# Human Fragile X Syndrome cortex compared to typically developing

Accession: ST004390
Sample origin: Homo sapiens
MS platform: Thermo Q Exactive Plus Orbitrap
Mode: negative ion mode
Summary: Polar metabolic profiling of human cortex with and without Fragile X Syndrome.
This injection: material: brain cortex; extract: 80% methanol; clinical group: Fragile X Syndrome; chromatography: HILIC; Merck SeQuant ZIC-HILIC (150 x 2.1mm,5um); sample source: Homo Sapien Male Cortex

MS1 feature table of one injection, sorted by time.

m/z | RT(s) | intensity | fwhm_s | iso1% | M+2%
154.086 | 332 | 6.6e4 | 50 | - | -
339.123 | 332 | 3.3e4 | 39 | - | -
145.051 | 333 | 3.1e5 | 4 | - | -
171.067 | 333 | 1.8e5 | 19 | - | -
121.051 | 333 | 1.3e5 | 9 | - | -
123.055 | 333 | 1.2e5 | 9 | - | -
186.078 | 333 | 1.1e5 | 4 | - | -
128.029 | 333 | 1.0e5 | 4 | - | -
150.066 | 333 | 1.0e5 | 6 | - | -
217.052 | 333 | 6.8e4 | 7 | - | -
368.108 | 333 | 5.0e4 | 14 | - | -
114.018 | 333 | 4.2e4 | 13 | - | -
74.989 | 333 | 3.2e4 | 11 | - | -
88.996 | 335 | 1.8e5 | 6 | - | -
219.087 | 335 | 6.2e4 | 21 | - | -
110.999 | 335 | 6.2e4 | 95 | - | -
247.063 | 335 | 1.3e5 | 12 | - | -
485.164 | 336 | 9.3e4 | 16 | - | -
507.146 | 336 | 5.5e4 | 21 | 42 | -
175.024 | 336 | 5.2e4 | 16 | - | -
220.178 | 336 | 4.6e4 | 8 | - | -
145.086 | 336 | 3.9e4 | 68 | - | -
162.957 | 336 | 3.7e4 | 6 | - | -
246.067 | 336 | 3.4e4 | 10 | - | -
116.070 | 338 | 2.8e5 | 19 | - | -
101.023 | 338 | 9.2e4 | 39 | - | -
89.031 | 338 | 8.5e4 | 6 | - | -
917.983 | 338 | 8.5e4 | 33 | - | -
110.071 | 338 | 7.8e4 | 24 | - | -
128.042 | 338 | 5.9e4 | 7 | - | -
130.091 | 338 | 5.0e4 | 11 | - | -
708.161 | 338 | 4.8e4 | 9 | - | -
201.113 | 338 | 3.7e4 | 29 | - | -
135.065 | 338 | 3.4e4 | 11 | - | -
185.154 | 339 | 7.3e4 | 88 | - | -
230.114 | 339 | 6.9e4 | 41 | - | -
247.093 | 339 | 5.9e4 | 20 | - | -
206.163 | 339 | 4.8e4 | 147 | - | -
170.081 | 339 | 3.2e4 | 6 | - | -
323.118 | 339 | 3.1e4 | 29 | - | -
124.050 | 341 | 4.8e4 | 9 | - | -
126.055 | 341 | 3.2e4 | 17 | - | -
135.044 | 341 | 3.1e4 | 11 | - | -
237.092 | 342 | 8.7e4 | 19 | - | -
169.017 | 342 | 6.2e4 | 20 | - | -
544.144 | 342 | 6.1e4 | 23 | - | -
269.078 | 342 | 2.3e5 | 24 | - | -
267.085 | 342 | 1.1e5 | 20 | - | -
293.070 | 342 | 3.8e4 | 24 | - | -
443.110 | 342 | 3.7e4 | 27 | - | -
89.032 | 343 | 1.3e5 | 6 | - | -
89.014 | 343 | 9.7e4 | 6 | - | -
130.040 | 343 | 8.1e4 | 11 | - | -
133.051 | 343 | 7.0e4 | 14 | - | -
128.049 | 343 | 6.8e4 | 7 | - | -
128.018 | 343 | 5.9e4 | 7 | - | -
307.053 | 343 | 4.3e4 | 29 | - | -
173.046 | 343 | 3.5e4 | 10 | - | -
151.006 | 343 | 3.3e4 | 19 | - | -
228.089 | 343 | 3.2e4 | 3 | - | -
136.033 | 345 | 3.5e5 | 16 | - | -
268.071 | 345 | 2.9e5 | 23 | - | -
132.056 | 345 | 2.5e5 | 14 | - | -
128.029 | 345 | 1.7e5 | 10 | - | -
542.144 | 345 | 6.3e4 | 24 | - | -
513.159 | 345 | 3.1e4 | 16 | - | -
289.056 | 345 | 3.0e5 | 30 | - | -
322.114 | 345 | 1.6e5 | 27 | - | -
590.196 | 345 | 3.7e4 | 21 | 26 | -
357.089 | 346 | 1.3e5 | 47 | - | -
847.200 | 346 | 5.0e4 | 24 | - | -
305.030 | 346 | 4.5e4 | 28 | - | -
402.152 | 347 | 9.5e4 | 27 | - | -
145.051 | 348 | 2.3e5 | 4 | - | -
81.044 | 348 | 9.8e4 | 7 | - | -
478.162 | 348 | 9.7e4 | 34 | - | -
107.043 | 348 | 8.6e4 | 10 | - | -
425.112 | 348 | 7.0e4 | 23 | - | -
932.500 | 348 | 6.5e4 | 53 | - | -
182.049 | 348 | 6.3e4 | 24 | - | -
267.054 | 348 | 5.0e4 | 23 | - | -
803.236 | 348 | 4.9e4 | 13 | - | -
290.059 | 348 | 4.8e4 | 19 | - | -
178.071 | 348 | 4.3e4 | 17 | - | -
135.944 | 348 | 4.1e4 | 71 | - | -
113.034 | 348 | 3.5e4 | 36 | - | -
78.958 | 348 | 3.4e4 | 14 | - | -
146.965 | 348 | 3.3e4 | 16 | - | -
270.081 | 348 | 3.3e4 | 23 | - | -
172.142 | 348 | 3.1e4 | 13 | - | -
558.140 | 348 | 1.1e5 | 23 | - | -
336.105 | 348 | 7.0e4 | 17 | - | -
537.160 | 348 | 4.4e4 | 21 | - | -
267.215 | 348 | 3.3e4 | 24 | - | -
543.141 | 349 | 2.5e5 | 25 | - | -
150.016 | 349 | 1.3e5 | 33 | - | -
129.031 | 349 | 1.3e5 | 21 | - | -
119.034 | 349 | 1.1e5 | 45 | - | -
149.046 | 349 | 8.9e4 | 27 | - | -
352.051 | 349 | 7.1e4 | 17 | - | -
267.093 | 349 | 4.7e4 | 20 | - | -
126.091 | 349 | 3.8e4 | 9 | - | -
130.092 | 349 | 3.6e4 | 6 | - | -
173.117 | 349 | 3.4e4 | 129 | - | -
213.143 | 349 | 3.4e4 | 6 | - | -
825.218 | 349 | 3.3e4 | 20 | - | -
149.060 | 349 | 3.2e4 | 14 | - | -
345.141 | 349 | 3.4e4 | 27 | - | -
168.014 | 351 | 3.2e4 | 13 | - | -
146.071 | 351 | 3.2e4 | 7 | - | -
131.070 | 351 | 3.1e4 | 10 | - | -
129.018 | 352 | 2.2e5 | 23 | - | -
150.039 | 352 | 7.4e4 | 19 | - | -
100.039 | 352 | 5.5e4 | 72 | - | -
128.042 | 352 | 5.4e4 | 10 | - | -
164.115 | 352 | 5.0e4 | 157 | - | -
213.012 | 352 | 4.6e4 | 20 | - | -
257.078 | 352 | 4.4e4 | 19 | - | -
290.136 | 352 | 4.3e4 | 34 | - | -
128.024 | 352 | 4.1e4 | 9 | - | -
245.078 | 352 | 1.5e5 | 27 | 14 | -
573.111 | 352 | 5.8e4 | 30 | 30 | -
89.015 | 353 | 9.1e4 | 6 | - | -
155.009 | 353 | 8.2e4 | 20 | - | -
128.019 | 353 | 6.8e4 | 9 | - | -
419.102 | 353 | 5.7e4 | 33 | - | -
167.057 | 353 | 5.2e4 | 84 | - | -
74.992 | 353 | 4.9e4 | 24 | - | -
124.039 | 353 | 4.2e4 | 37 | - | -
708.162 | 353 | 3.6e4 | 11 | - | -
128.049 | 353 | 3.6e4 | 14 | - | -
267.029 | 353 | 3.4e4 | 6 | - | -
319.097 | 354 | 3.2e4 | 30 | - | -
89.020 | 355 | 1.5e5 | 9 | - | -
236.005 | 355 | 6.9e4 | 15 | - | -
414.127 | 355 | 4.8e4 | 14 | - | -
185.056 | 355 | 3.8e4 | 19 | - | -
74.989 | 355 | 3.4e4 | 6 | - | -
418.098 | 355 | 2.9e5 | 34 | - | -
449.025 | 355 | 7.7e4 | 17 | - | -
412.111 | 355 | 4.5e4 | 15 | 16 | -
129.018 | 356 | 3.0e5 | 4 | - | -
254.015 | 356 | 2.3e5 | 20 | - | -
460.115 | 356 | 7.4e4 | 12 | - | -
246.109 | 356 | 6.2e4 | 16 | - | -
142.065 | 356 | 3.7e4 | 16 | - | -
349.125 | 357 | 1.1e5 | 11 | 12 | -
319.078 | 357 | 6.1e4 | 9 | - | -
302.001 | 358 | 1.7e5 | 17 | 12 | 8
128.040 | 358 | 1.0e5 | 9 | - | -
116.049 | 358 | 8.7e4 | 20 | - | -
493.146 | 358 | 5.4e4 | 12 | 23 | -
276.018 | 358 | 3.4e4 | 26 | - | -
128.049 | 358 | 3.3e4 | 6 | - | -
283.069 | 358 | 1.9e5 | 16 | 13 | -
89.032 | 359 | 7.8e4 | 7 | - | -
249.055 | 359 | 7.0e4 | 17 | - | -
321.066 | 359 | 5.6e4 | 13 | 20 | -
303.056 | 359 | 5.3e4 | 9 | - | -
153.091 | 359 | 4.7e4 | 66 | - | -
354.107 | 359 | 3.9e4 | 10 | 16 | -
189.003 | 359 | 3.1e4 | 7 | - | -
187.072 | 361 | 3.4e5 | 20 | 11 | 23
917.481 | 361 | 4.9e4 | 29 | - | -
225.064 | 361 | 1.1e5 | 14 | - | -
365.999 | 361 | 3.4e4 | 16 | - | -
145.051 | 362 | 2.2e5 | 9 | - | -
120.056 | 362 | 2.1e5 | 9 | - | -
131.035 | 362 | 1.9e5 | 7 | - | -
134.035 | 362 | 1.7e5 | 6 | - | -
148.051 | 362 | 1.5e5 | 6 | - | -
118.040 | 362 | 1.5e5 | 7 | - | -
157.051 | 362 | 1.5e5 | 9 | - | -
91.029 | 362 | 1.4e5 | 9 | - | -
268.060 | 362 | 1.4e5 | 20 | - | -
136.051 | 362 | 1.3e5 | 7 | - | -
122.035 | 362 | 1.2e5 | 6 | - | -
150.066 | 362 | 1.1e5 | 9 | - | -
133.051 | 362 | 1.0e5 | 7 | - | -
111.008 | 362 | 1.0e5 | 12 | - | -
105.045 | 362 | 1.0e5 | 9 | - | -
186.078 | 362 | 9.1e4 | 7 | - | -
123.055 | 362 | 8.8e4 | 16 | - | -
155.082 | 362 | 8.4e4 | 23 | - | -
162.066 | 362 | 8.1e4 | 6 | - | -
146.071 | 362 | 7.6e4 | 6 | - | -
187.062 | 362 | 7.0e4 | 9 | - | -
198.078 | 362 | 6.6e4 | 6 | - | -
93.008 | 362 | 6.3e4 | 4 | - | -
202.072 | 362 | 4.4e4 | 9 | - | -
183.066 | 362 | 4.0e4 | 27 | - | -
135.044 | 362 | 4.0e4 | 23 | - | -
225.089 | 362 | 3.7e4 | 6 | - | -
237.089 | 362 | 3.6e4 | 4 | - | -
118.050 | 362 | 3.6e4 | 22 | - | -
329.048 | 362 | 3.2e4 | 15 | - | -
109.039 | 364 | 3.1e5 | 23 | - | -
384.061 | 364 | 1.1e5 | 13 | 14 | -
159.077 | 364 | 9.6e4 | 20 | - | -
429.152 | 364 | 3.8e4 | 13 | 34 | -
